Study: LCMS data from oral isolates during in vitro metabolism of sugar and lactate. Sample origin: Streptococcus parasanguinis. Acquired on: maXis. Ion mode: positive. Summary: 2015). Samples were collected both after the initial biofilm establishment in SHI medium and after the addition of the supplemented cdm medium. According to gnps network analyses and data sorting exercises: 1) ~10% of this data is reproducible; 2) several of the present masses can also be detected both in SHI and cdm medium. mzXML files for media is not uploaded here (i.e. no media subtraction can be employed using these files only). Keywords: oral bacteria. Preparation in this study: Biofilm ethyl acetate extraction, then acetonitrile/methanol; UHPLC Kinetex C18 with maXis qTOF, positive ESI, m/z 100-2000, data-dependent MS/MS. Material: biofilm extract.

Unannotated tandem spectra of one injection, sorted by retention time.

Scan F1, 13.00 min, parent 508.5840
116.0486 11
135.0104 9
159.1225 10
172.1102 10
173.0016 11
218.9179 10
222.0978 13
244.9832 9
254.2775 9
256.3021 12
257.2055 10
270.3108 10
270.9771 12
273.1090 10
302.1364 10
329.2047 12
341.2073 11
400.3865 12
426.3029 13
464.3224 11
471.1033 16
498.6808 10
505.4368 33
506.2299 74
506.4450 25
506.4841 13
506.5692 12
508.5794 100

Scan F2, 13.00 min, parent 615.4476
137.1346 8
150.1300 19
151.1292 9
198.0229 8
217.1049 8
243.9408 10
265.2856 9
315.1455 10
322.2368 10
323.2610 21
332.9635 11
355.0975 8
435.3990 8
473.3284 10
497.4639 9
515.3685 8
570.5012 10
602.4717 10
603.6104 10
609.3938 8
613.2319 12
613.2738 14
613.3110 8
613.4076 10
613.4608 18
613.5835 12
613.6311 9
615.4436 100

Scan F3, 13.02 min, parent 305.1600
95.0867 5
168.0871 5
204.0813 3
262.1410 5
262.1636 3
286.0830 3
300.3713 3
302.1156 3
305.1560 100

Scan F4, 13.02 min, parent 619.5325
150.1274 32
173.0773 44
206.0126 44
212.9125 39
248.9865 37
269.9379 41
289.9443 42
291.9326 31
295.0544 44
312.9483 31
321.2463 31
323.2530 44
333.9410 37
393.9670 77
455.9836 55
457.9745 37
473.1032 29
475.9895 61
477.9854 57
478.9704 40
540.0095 100
541.0045 45
558.0233 39
616.4321 34
616.5621 81
617.4650 31
617.5031 67
617.5399 100

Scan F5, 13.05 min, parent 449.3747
158.1849 6
167.9941 32
168.9966 6
179.1785 6
184.1974 8
198.1293 8
217.1694 6
226.9466 7
246.2339 8
247.2342 9
310.3095 9
320.8771 8
323.2379 6
332.2956 7
362.2777 6
384.3312 6
402.8433 6
405.3357 6
406.2337 5
407.2853 6
417.3474 6
427.1909 8
432.1908 7
447.3221 22
447.3369 9
447.3469 6
447.3894 14
449.3692 100

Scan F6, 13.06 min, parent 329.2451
97.1000 18
101.0438 12
244.1398 9
257.1832 7
271.0541 8
285.2807 14
286.2817 17
287.2726 9
295.1241 7
304.2920 7
309.3256 9
327.1281 5
327.1857 8
327.2181 10
329.2429 100

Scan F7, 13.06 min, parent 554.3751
135.1065 3
184.0894 3
211.2509 3
214.2582 3
244.0745 3
251.1550 3
276.9342 3
333.9666 3
363.2421 4
364.2995 3
420.9429 2
421.3495 3
430.3435 3
512.3881 2
513.4232 4
517.4515 4
535.5499 2
551.2673 3
551.3163 4
551.4747 5
551.6255 3
552.1928 3
552.3237 7
552.3818 3
552.5033 3
552.5598 4
552.6364 3
554.3688 100

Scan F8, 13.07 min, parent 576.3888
123.1143 7
135.0058 13
136.1127 7
137.1113 6
150.1303 8
171.1273 6
240.2312 6
244.1864 6
265.2532 6
267.0812 6
273.9978 6
336.1632 7
393.3102 6
418.2953 6
437.3248 7
457.3842 6
489.3565 7
492.4046 8
535.3703 6
537.3087 15
538.3176 15
560.4873 7
571.2859 6
573.0330 6
573.3938 15
573.4363 12
573.5337 7
576.3837 100

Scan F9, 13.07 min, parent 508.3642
116.0518 25
117.0567 25
118.0512 8
135.0081 10
149.0447 10
171.9405 7
172.1165 100
173.1167 40
174.1144 19
175.1127 30
256.3027 10
311.2853 8
314.3229 8
329.2986 8
394.4395 8
401.3189 7
435.3742 8
441.3159 7
467.3163 8
472.2423 8
491.4323 8
505.0756 11
505.4450 12
505.7992 7
506.0781 11
506.3654 8
506.5674 16
508.3576 75

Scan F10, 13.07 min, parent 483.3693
116.0744 6
131.0829 5
172.1128 5
226.2083 6
231.1966 5
236.0606 4
242.2838 7
245.1327 6
254.2776 5
255.2793 5
262.8537 5
282.2843 5
396.2478 6
421.3373 5
432.3771 4
439.2947 5
439.4073 5
441.2030 4
441.2944 6
443.3082 6
480.3491 5
480.4423 4
480.5526 16
481.3507 9
481.4435 5
481.4710 11
481.5493 36
483.3646 100

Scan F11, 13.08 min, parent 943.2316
116.0526 31
117.0559 4
150.1249 3
172.1158 76
173.1194 10
174.1096 3
217.1053 3
259.2107 3
355.1876 3
422.3428 3
441.1361 3
471.1054 25
472.1097 7
473.1005 15
474.1013 4
494.5652 4
503.0761 100
504.0790 26
505.0087 3
505.0740 56
506.0785 8
509.5838 4
522.5920 5
545.2188 3
751.5164 3
926.6672 4
938.7488 3
939.7484 4

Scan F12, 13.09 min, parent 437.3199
152.1488 11
157.1031 11
163.0782 10
163.1517 13
174.1344 12
174.9890 13
188.1485 10
196.1176 14
199.1504 12
236.0668 10
243.1303 19
253.1967 13
256.2586 11
257.1929 13
268.1395 12
285.2491 14
311.3090 14
312.3222 11
354.9853 10
394.2618 10
418.3485 11
421.3457 11
425.2930 10
434.3162 15
435.2534 11
435.3065 18
435.3828 34
437.3154 100
